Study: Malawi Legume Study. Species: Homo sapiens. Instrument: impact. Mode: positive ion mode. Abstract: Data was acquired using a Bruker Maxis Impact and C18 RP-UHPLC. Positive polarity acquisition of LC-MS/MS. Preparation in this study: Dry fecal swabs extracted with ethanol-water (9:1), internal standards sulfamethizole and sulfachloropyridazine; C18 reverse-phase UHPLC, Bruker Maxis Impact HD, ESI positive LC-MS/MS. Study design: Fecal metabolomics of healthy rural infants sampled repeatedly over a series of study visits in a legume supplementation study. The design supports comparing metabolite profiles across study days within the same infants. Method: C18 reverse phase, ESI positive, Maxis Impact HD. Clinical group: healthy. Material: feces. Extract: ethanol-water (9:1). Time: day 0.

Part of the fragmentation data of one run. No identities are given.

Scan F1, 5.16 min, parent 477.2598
83.0224,5
199.0919,4
282.1046,4
357.2844,4
395.2216,9
399.2186,4
413.1317,4
413.2396,24
414.2398,11
415.2498,5
415.2774,6
431.2504,34
431.7531,4
432.2495,10
433.2429,6
436.2504,4
449.2589,100
450.2585,36
451.2604,5
453.2509,4
459.2039,4
467.2699,28

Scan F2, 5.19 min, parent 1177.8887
175.1494,1
181.1226,1
189.1639,1
195.1388,2
201.1645,1
215.1803,2
243.2116,1
247.1700,2
257.2264,1
275.2016,2
321.2582,1
339.2691,3
357.2798,100
358.2830,26
359.2858,3
375.2904,10
376.2923,3
393.3017,2
749.5701,2
785.5948,26
786.5985,14
787.6009,4

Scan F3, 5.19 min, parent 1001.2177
357.2799,100
358.2817,27
413.2356,9
415.2819,41
416.2853,11
431.2501,24
433.2951,16
449.2582,54
450.2630,15
467.2682,12
611.4305,17
611.9282,10
786.5645,8
787.0572,6
787.5173,10
795.5698,9
796.0580,8
804.5701,15
805.0705,17
805.5374,19
806.5366,8
841.5488,8

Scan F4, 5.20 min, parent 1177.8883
149.1337,1
175.1484,2
181.1221,1
195.1394,2
201.1653,1
215.1801,2
229.1962,1
243.2104,1
247.1697,2
275.2023,2
339.2693,3
340.2734,1
357.2799,100
358.2832,24
359.2863,4
375.2892,10
376.2947,3
393.3003,2
767.5793,1
785.5945,28
786.5974,14
787.6008,4

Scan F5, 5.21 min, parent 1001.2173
357.2789,100
358.2818,25
415.2840,51
416.2852,12
431.2505,28
432.2522,8
433.2926,13
449.2573,48
450.2625,19
467.2704,15
611.4302,22
611.9275,17
786.5536,9
787.5311,8
795.5668,10
796.0669,14
796.5706,12
804.5688,21
805.0702,18
805.5266,15
805.5717,15
806.5268,11

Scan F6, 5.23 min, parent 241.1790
81.0656,8
121.0894,7
123.1215,5
126.0439,8
163.0632,8
169.1220,9
175.1458,5
180.0205,5
193.1215,5
194.0806,9
209.0766,5
210.1278,6
215.0247,5
217.1181,4
221.1154,4
223.2039,5
225.0859,4
237.1022,12
239.2371,4
241.1786,100

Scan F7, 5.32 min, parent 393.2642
85.0282,4
99.9895,6
106.0734,4
115.0220,4
121.0254,3
123.0801,4
129.0820,5
130.9311,4
133.0698,5
145.1054,6
149.0255,3
205.9069,5
233.0594,3
263.1779,4
299.0098,6
348.9976,4
353.1990,4
356.2270,5
373.0143,5
380.7728,6
391.2524,7
393.2650,100

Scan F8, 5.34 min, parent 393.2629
83.0847,2
85.0274,4
123.0179,2
138.8307,3
145.0969,2
175.1474,4
210.9480,2
248.1500,2
253.0571,2
276.9654,3
303.0934,2
335.1891,2
361.2336,2
367.0779,3
369.0204,3
369.1843,2
370.0716,2
372.7755,3
379.1877,2
380.2520,2
388.9687,2
393.2637,100

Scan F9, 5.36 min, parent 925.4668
122.0640,15
140.0704,18
188.0941,19
220.0400,28
294.0727,12
294.0956,12
304.7780,11
313.2791,100
358.7592,12
492.1735,16
494.1979,11
514.3008,18
532.3048,85
533.3096,43
562.3188,12
580.3196,12
748.9902,10
776.0667,11
778.4143,12
790.0339,11
922.0131,29
925.4628,45

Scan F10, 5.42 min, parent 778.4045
122.0627,4
145.0607,4
152.0719,17
170.0794,5
173.0079,4
188.0928,22
313.2779,49
314.2835,12
368.1580,6
514.2991,8
532.3094,38
533.3223,11
562.3214,10
563.3284,6
580.3333,5
598.3382,6
663.8013,4
741.1632,4
742.3995,6
760.3880,23
761.3941,5
778.4044,100

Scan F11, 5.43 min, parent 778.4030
152.0724,14
188.0909,11
202.0339,4
206.1048,10
250.0432,6
294.0776,5
313.2759,62
314.2810,13
368.1547,8
454.2937,5
514.2863,7
515.2902,4
532.3065,44
533.3081,15
562.3215,5
563.3151,4
580.3224,9
581.3287,4
724.3578,4
760.3986,20
761.3945,5
778.4022,100

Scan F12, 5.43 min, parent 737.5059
139.0176,2
225.0997,2
275.1211,2
300.1382,2
306.0387,2
307.0341,2
374.7888,2
388.2711,2
408.6706,2
455.1542,2
458.8239,2
461.2817,2
476.0842,2
484.1975,3
529.0463,2
542.5136,2
606.7372,2
611.1294,2
622.9937,2
630.0660,2
713.1414,3
737.5067,100

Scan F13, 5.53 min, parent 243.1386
84.9619,10
123.0130,6
159.9631,6
160.9662,10
163.0703,11
173.9650,7
176.9350,8
183.1207,11
193.9830,9
207.0652,7
211.0287,9
219.1265,9
224.0318,6
243.1371,100

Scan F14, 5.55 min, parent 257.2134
83.0872,7
97.0891,4
105.0489,6
109.1009,7
110.0740,6
131.9784,5
183.1757,15
193.9823,5
196.9848,8
197.1344,5
198.0591,5
201.1839,12
215.1171,9
225.0193,5
228.0543,8
235.9495,5
239.1601,6
245.0989,8
251.9502,5
257.2158,100

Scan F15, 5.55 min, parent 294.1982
83.0859,3
85.1012,6
95.0851,9
102.1266,3
107.0799,3
112.0292,58
112.9924,5
121.0351,13
131.0030,13
134.9998,3
149.0138,11
167.0242,7
183.1830,5
202.8298,3
203.1151,100
204.1039,3
223.0528,19
257.1453,5
258.1407,4
264.2793,3
275.1563,21
294.1997,92

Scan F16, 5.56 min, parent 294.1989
83.0864,5
95.0886,8
112.0286,63
112.9915,3
121.0339,13
131.0048,15
149.0134,16
167.0229,7
169.0667,3
183.1468,3
203.0736,5
203.1145,98
204.0999,3
223.0517,25
224.0512,5
239.1377,4
257.1465,7
257.2103,6
273.0853,4
275.1564,29
276.1619,6
294.1981,100

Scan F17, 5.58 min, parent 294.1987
93.0061,4
93.0210,3
95.0923,3
97.0144,3
112.0292,31
113.0345,3
121.0350,11
131.0008,9
147.1199,3
149.0156,10
167.0221,11
167.0456,3
171.0150,3
183.1780,7
202.8025,3
203.1139,90
204.1180,6
223.0492,25
226.0495,3
275.1552,20
276.1536,3
294.1987,100

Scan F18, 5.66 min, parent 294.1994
95.0856,12
112.0298,20
131.0045,11
149.0125,11
153.0102,4
155.9783,5
183.1723,4
197.1346,5
203.1140,23
212.1234,5
213.0630,6
223.0534,7
247.0912,4
257.2179,13
258.1509,6
272.1205,7
275.1602,14
275.1985,8
275.3039,5
276.1261,4
291.1139,6
294.1988,100

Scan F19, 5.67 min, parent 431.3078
85.1030,10
112.0265,5
132.0131,4
203.1123,10
211.1225,5
223.0511,15
255.1385,5
257.1554,7
275.1600,19
294.1196,6
294.2003,100
294.7024,31
295.2119,4
295.7031,5
296.1777,6
303.1993,6
331.1769,11
349.1500,5
349.1963,16
351.1696,5
403.6696,4
419.4211,5

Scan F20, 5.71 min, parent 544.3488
86.0962,8
107.0848,2
125.0027,12
132.9607,3
146.9866,3
151.1184,2
184.0034,3
184.0758,100
185.0788,4
186.0817,3
241.1113,2
246.0089,3
276.9572,3
278.9077,3
309.0692,3
319.2021,3
333.9443,3
468.2266,3
512.1425,3
540.5178,3
542.3209,9
544.3539,22

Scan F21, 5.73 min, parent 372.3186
85.0308,32
86.0919,5
95.0182,5
132.1024,4
135.0357,5
163.9037,6
211.2109,5
237.1075,4
245.9099,4
268.2670,5
288.9838,5
289.0872,6
305.9247,5
313.2421,19
321.2451,5
330.8576,10
336.9586,8
337.8397,10
348.7381,6
352.3421,5
370.3008,5
372.3190,100

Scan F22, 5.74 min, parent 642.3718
122.0645,18
188.0926,31
199.0268,10
206.0710,11
220.0392,12
272.2600,13
286.0758,12
339.2930,67
406.2163,12
433.2342,12
539.2716,17
557.2895,11
558.2759,13
558.3258,33
607.9029,12
616.3224,12
622.3538,12
624.3547,20
625.3599,14
639.3447,17
640.3860,11
642.3741,100

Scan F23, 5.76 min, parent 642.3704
122.0628,8
152.0753,24
170.0869,13
171.0870,13
188.0940,65
206.1032,16
233.1871,8
331.1364,9
335.1533,8
339.2928,100
340.3008,37
340.3359,10
411.9554,8
421.2126,9
539.2748,11
541.3116,10
555.8203,8
558.3251,32
606.3405,16
624.3586,14
639.3513,11
642.3741,68

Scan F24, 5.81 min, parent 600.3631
122.0622,47
152.0713,20
175.0430,11
184.0863,10
188.0934,70
203.1341,9
206.1059,20
220.0371,14
276.0818,11
304.0014,10
313.2724,10
337.2810,21
338.2482,16
338.2861,11
504.2711,9
516.3144,100
517.3246,33
530.9821,9
564.3478,41
565.3370,20
582.3601,25
600.3639,68

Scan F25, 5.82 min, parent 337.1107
85.0991,5
119.0905,4
126.1027,5
137.0617,3
162.9148,3
163.1168,4
168.9507,4
172.9772,7
175.1451,3
209.1198,4
231.0294,4
246.9888,5
277.9322,7
279.1332,5
291.7542,5
293.9765,3
301.1241,8
302.6922,6
315.0526,5
319.2289,6
320.7649,5
337.1132,100

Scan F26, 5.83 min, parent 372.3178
81.0714,7
85.0288,22
99.1067,10
112.9920,7
156.9919,8
162.9473,11
166.9417,7
169.0552,7
211.1211,7
220.9624,6
223.1031,9
273.1967,9
279.2442,9
286.0523,7
295.9524,6
296.0793,7
313.2368,9
313.9072,6
338.0837,10
348.7213,11
353.3333,12
372.3169,100

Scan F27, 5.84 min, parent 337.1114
95.0883,5
119.0893,6
142.1301,5
178.9384,5
198.9919,7
202.0397,5
211.0971,5
214.8819,6
248.2205,5
320.2030,5
321.2435,5
327.4020,6
332.2385,8
333.0870,6
335.2186,4
337.1138,100

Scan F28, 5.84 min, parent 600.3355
80.0548,14
122.0625,9
152.0730,27
170.0852,16
171.0851,13
188.0964,69
206.1037,23
220.0432,54
261.0445,9
276.0681,18
312.1294,9
313.2854,24
314.2668,9
337.2752,9
498.2640,9
516.3190,100
517.3173,25
518.3312,11
546.3337,25
564.3368,34
567.1400,12
582.3473,22

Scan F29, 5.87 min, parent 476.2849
120.9663,7
146.0010,5
195.0118,8
240.1375,5
296.0989,5
301.2463,5
312.9947,5
313.2824,20
339.2880,9
356.4147,5
396.0978,6
404.0052,5
415.2383,10
416.2287,7
416.7211,5
432.0150,5
433.1891,7
433.2401,64
434.2379,5
435.2440,5
449.2066,5
476.2882,100

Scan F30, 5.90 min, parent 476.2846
120.9671,4
140.0507,3
142.0714,3
183.0648,3
195.0080,6
297.2103,3
313.1950,3
313.2845,17
339.2950,19
357.2639,3
369.1772,3
379.0748,3
415.2224,10
415.2555,5
416.2313,3
419.2802,4
433.2419,56
434.2468,11
435.2522,5
442.7236,3
449.2003,6
476.2859,100

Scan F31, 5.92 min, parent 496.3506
86.0984,3
125.0025,4
184.0771,100
185.0810,6
313.2755,1
478.3394,2
496.3502,45

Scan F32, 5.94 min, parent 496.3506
86.0976,2
125.0032,4
184.0772,100
185.0806,6
478.3393,1
496.3499,35

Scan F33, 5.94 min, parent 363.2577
81.0704,3
125.0602,2
141.0183,3
154.9451,2
162.9566,3
163.1463,2
184.0390,2
190.9554,2
208.0309,3
243.0261,4
250.9550,3
280.0887,2
284.9509,2
289.1640,3
318.1917,2
318.8827,3
331.3641,2
348.8797,2
352.1589,2
353.3013,3
361.2430,13
363.2578,100

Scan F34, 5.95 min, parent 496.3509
86.0977,1
125.0027,5
184.0775,100
185.0802,5
313.2804,1
478.3363,1
496.3507,39

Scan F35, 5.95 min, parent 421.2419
85.0288,8
91.0565,2
104.1095,2
121.0973,2
146.9856,10
147.0191,3
157.0499,2
170.1165,2
203.0465,8
221.0608,9
243.1556,3
247.0702,2
270.0047,2
293.2159,2
321.1534,22
322.1478,2
341.2081,2
358.1922,2
370.2054,2
411.0558,2
419.1868,4
421.2381,100

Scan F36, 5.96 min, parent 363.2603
83.0884,5
95.0794,4
131.0036,5
181.0527,4
203.1939,3
219.1558,4
219.1734,5
265.1153,4
266.9316,3
274.0468,5
292.8196,4
295.0782,6
298.1353,4
305.9894,4
319.1881,4
320.0776,5
321.1679,4
341.6548,4
349.0795,6
355.7459,4
361.2469,11
363.2570,100

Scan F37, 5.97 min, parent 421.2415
85.0279,5
95.0862,5
146.9850,4
149.1359,3
175.1475,3
203.0488,3
221.0618,4
233.9297,3
239.9997,3
308.6647,3
321.1521,7
322.1475,3
337.2176,4
351.1945,5
366.7155,3
368.0622,3
369.2150,3
377.6845,4
389.6860,2
391.0501,2
419.1917,10
421.2425,100

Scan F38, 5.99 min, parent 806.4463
122.0622,10
140.0747,7
152.0732,18
184.0780,9
188.0968,34
220.0453,9
301.1396,10
305.8726,8
341.3179,69
342.3105,9
350.1514,8
518.3501,11
542.3364,15
560.3460,69
561.3475,22
590.3470,7
608.3718,12
609.3770,10
770.4325,9
788.4418,15
789.4433,8
806.4454,100

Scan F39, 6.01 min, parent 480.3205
119.0945,7
135.1204,5
156.0433,7
216.0711,6
249.0104,4
308.3150,17
308.3637,4
316.0207,6
331.2796,5
339.2957,100
340.2953,14
371.2759,5
417.2362,5
418.7029,6
419.2667,5
433.9836,6
434.2438,11
435.2617,5
441.2925,5
462.3074,5
477.2986,14
480.3171,38

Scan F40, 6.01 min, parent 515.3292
86.0967,9
104.1101,8
136.0149,6
137.1007,6
146.9874,20
281.1638,6
313.2809,26
349.1087,5
351.2556,6
352.3209,4
357.2474,4
360.2542,5
363.1031,4
389.0357,7
407.2546,5
459.2572,10
461.6531,6
476.8416,7
485.2389,5
502.3345,5
513.8208,13
515.3321,100

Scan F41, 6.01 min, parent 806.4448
81.0384,9
85.1051,13
140.0732,17
152.0776,18
170.0840,13
188.0959,46
189.1006,16
214.9578,13
220.0347,31
221.0379,10
341.3107,100
342.3118,13
369.1601,10
542.3333,30
543.3392,11
560.3406,77
564.9891,10
572.3495,13
608.3821,16
609.3873,11
789.4435,14
806.4535,93

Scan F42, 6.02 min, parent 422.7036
85.0303,100
98.9860,13
118.0140,12
118.9209,13
131.0900,13
133.1168,20
149.1333,12
151.0727,13
152.9956,11
155.0111,11
155.8411,13
161.1379,14
188.0949,27
211.1604,13
264.2490,13
267.2742,17
302.0105,13
333.1715,12
333.2776,14
338.2155,14
373.2466,16
378.1849,14

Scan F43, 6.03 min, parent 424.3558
85.0297,39
120.0894,5
142.0226,5
149.1363,6
196.9355,5
215.0343,7
229.0319,6
234.9963,6
257.9996,5
341.1695,5
341.3103,5
343.2539,6
355.2284,5
363.0930,9
364.1659,6
377.6847,5
378.2815,5
388.0962,5
418.7724,6
421.2522,5
422.2704,6
424.3525,100

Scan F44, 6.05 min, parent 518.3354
86.0985,2
104.1099,40
124.9993,2
146.9860,7
164.9984,1
184.0789,15
185.0773,1
198.9717,1
239.2428,1
313.2835,10
314.2825,2
415.2206,1
459.2597,39
460.2628,10
461.2623,1
478.3467,2
486.2952,1
515.3278,24
515.8304,17
516.3305,5
516.8212,2
518.3345,100

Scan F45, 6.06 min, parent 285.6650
104.1082,23
112.9937,26
118.9236,34
127.1142,15
131.0039,20
136.9345,25
154.9452,41
156.0405,17
158.0322,16
167.0298,22
172.9587,26
184.0793,100
187.0017,18
222.1562,15
228.9797,34
230.9980,17
236.9947,16
240.1031,30
258.0474,29
259.1313,20
277.1617,28
281.1529,15

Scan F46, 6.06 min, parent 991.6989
104.1093,12
140.0690,2
184.0779,71
185.0796,5
258.1176,2
313.2886,3
314.2916,1
459.2551,5
460.2634,3
478.3380,7
479.3488,1
496.2357,2
496.2800,3
496.3535,100
497.3559,28
498.3578,7
510.3645,2
515.3353,2
518.3376,10
534.3138,1
799.3929,1
991.6999,61

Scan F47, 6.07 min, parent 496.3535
86.0991,3
104.1097,24
105.1131,1
125.0033,6
166.0668,1
184.0784,67
185.0818,4
258.1176,2
313.2824,3
478.3420,5
479.3481,1
496.3535,100

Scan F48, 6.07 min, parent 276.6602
86.1017,18
104.1127,20
110.0750,19
112.9928,12
118.9248,30
121.0263,14
125.0054,13
130.9970,17
136.9343,33
139.0371,19
149.0241,87
154.9445,27
162.9525,40
167.0348,23
167.0530,21
177.9853,16
184.0751,100
214.9429,19
216.9840,15
240.1070,41
258.0533,13
267.8845,24

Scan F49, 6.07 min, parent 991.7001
104.1090,10
105.1152,1
125.0042,1
184.0786,92
185.0819,5
186.0803,1
258.1175,4
313.2822,4
314.2838,2
459.2635,2
478.3405,9
479.3421,3
496.2446,2
496.3539,100
497.3582,31
498.3611,4
510.3613,1
518.3350,4
519.3416,1
991.7009,46

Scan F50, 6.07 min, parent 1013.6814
104.1096,37
105.1141,3
146.9868,6
176.9991,3
184.0784,8
313.2813,13
314.2874,4
459.2622,72
460.2641,18
496.3552,5
497.3647,3
515.8245,4
518.3354,100
519.3378,23
520.3394,8
522.3779,2
763.0072,3
763.5013,3
1010.6790,8
1011.1814,8
1011.6744,5
1013.6818,71

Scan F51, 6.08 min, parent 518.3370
86.0989,5
104.1101,43
105.1127,2
125.0037,2
146.9866,10
162.9547,2
180.9625,2
184.0780,12
198.9742,3
216.9852,2
313.2821,13
314.2883,2
459.2620,61
460.2640,13
461.2687,2
478.3428,4
485.7908,1
486.3031,1
515.3285,18
515.8320,14
516.3326,7
518.3364,100

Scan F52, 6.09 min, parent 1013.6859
86.0997,4
104.1096,31
146.9854,4
184.0794,9
313.2819,10
314.2844,3
459.2619,76
460.2645,19
461.2672,4
478.3433,2
496.3496,3
515.3301,2
518.3365,100
519.2897,2
519.3405,28
520.3476,4
763.0027,3
1010.6793,7
1011.1813,9
1011.6914,6
1012.1800,3
1013.6844,58

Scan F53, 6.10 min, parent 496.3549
86.0989,3
104.1101,22
105.1133,2
125.0039,6
166.0679,1
184.0789,66
185.0821,5
186.0847,1
258.1180,2
313.2837,3
478.3441,5
479.3484,1
496.3550,100

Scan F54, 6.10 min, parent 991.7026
104.1097,9
125.0027,1
184.0789,59
185.0830,3
258.1196,3
313.2808,3
314.2899,1
459.2603,1
478.3417,6
479.3469,1
496.2385,1
496.3539,100
497.3581,20
498.3607,5
518.3333,2
991.7035,48

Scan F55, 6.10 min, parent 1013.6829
86.1000,2
104.1102,31
105.1119,2
146.9865,6
184.0780,7
313.2845,8
459.2625,62
460.2635,14
461.2648,4
478.3394,4
496.3550,12
510.3756,4
515.3321,3
518.3365,100
519.3425,22
520.3454,4
763.0067,5
763.5139,4
1010.6771,12
1011.1785,14
1011.6828,6
1013.6860,41

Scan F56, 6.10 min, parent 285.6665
86.0968,31
98.9899,13
118.9305,12
131.0866,13
136.9386,16
149.0216,23
154.9476,12
162.8667,14
167.0539,22
184.0766,100
210.9689,15
211.1384,14
213.9577,16
217.9909,12
228.2373,13
239.2431,13
244.0285,15
245.9916,13
267.7882,19
273.0128,12
275.1585,27
276.1638,14

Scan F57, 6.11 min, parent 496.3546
86.0991,3
104.1100,24
105.1141,2
125.0037,6
166.0681,1
184.0789,64
185.0821,4
258.1176,2
313.2827,3
478.3439,4
479.3456,1
496.3547,100

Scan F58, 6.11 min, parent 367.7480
104.1091,12
118.9249,11
136.9333,17
149.0188,19
154.9466,16
180.9600,12
184.0795,71
224.1152,11
246.9998,12
262.0471,13
268.1586,11
275.1649,40
276.8896,16
277.1616,100
278.1692,19
279.1612,13
286.1688,39
293.1736,11
297.1713,30
297.6776,14
313.2227,16
331.2257,18

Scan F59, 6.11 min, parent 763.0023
86.0992,7
104.1107,90
105.1097,8
184.0784,33
198.0998,6
313.2850,11
359.1977,8
437.2340,7
449.2115,8
459.2607,51
460.2720,15
478.3371,11
479.3435,9
496.3566,9
497.3693,7
515.3318,59
515.8339,34
516.3232,7
518.3337,91
519.3475,16
542.8324,7
763.0040,100

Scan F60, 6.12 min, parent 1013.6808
86.0989,4
104.1100,30
146.9865,4
184.0796,9
313.2843,9
314.2868,3
459.2640,60
460.2696,15
461.2681,3
478.3422,4
496.3535,10
515.3306,4
515.8290,4
516.3278,3
518.3377,100
519.3399,25
520.3429,3
763.4998,5
1010.6874,11
1011.1792,15
1011.6801,9
1013.6845,41

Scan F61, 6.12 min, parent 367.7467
104.1104,10
125.0024,6
131.0053,6
136.9373,6
162.9567,6
167.0497,18
184.0765,27
257.1519,7
268.1584,19
275.1568,15
276.1620,6
276.8011,6
276.8940,8
277.1645,100
279.1599,8
286.1672,31
293.1739,6
294.6764,12
297.1749,13
297.6773,6
298.1767,7
331.2195,14

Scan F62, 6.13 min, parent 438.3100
117.0792,4
140.0736,4
155.0156,12
244.8660,4
266.2914,71
267.2592,4
267.3010,6
275.1634,18
284.3012,8
285.3041,5
306.2912,4
313.0096,3
330.7740,4
333.0525,4
338.2707,7
349.7050,4
364.2749,4
386.7162,3
396.2856,4
415.7322,4
420.3016,4
438.3105,100

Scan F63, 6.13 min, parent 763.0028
104.1101,100
105.1089,7
184.0796,48
185.0806,9
192.9674,9
198.0980,12
240.0995,11
254.9941,9
278.9448,8
313.2826,7
359.1900,7
459.2602,54
460.2611,16
478.3470,19
485.7901,10
496.3497,7
515.3318,32
515.8300,15
516.3287,8
518.3347,68
519.3400,26
763.0034,72
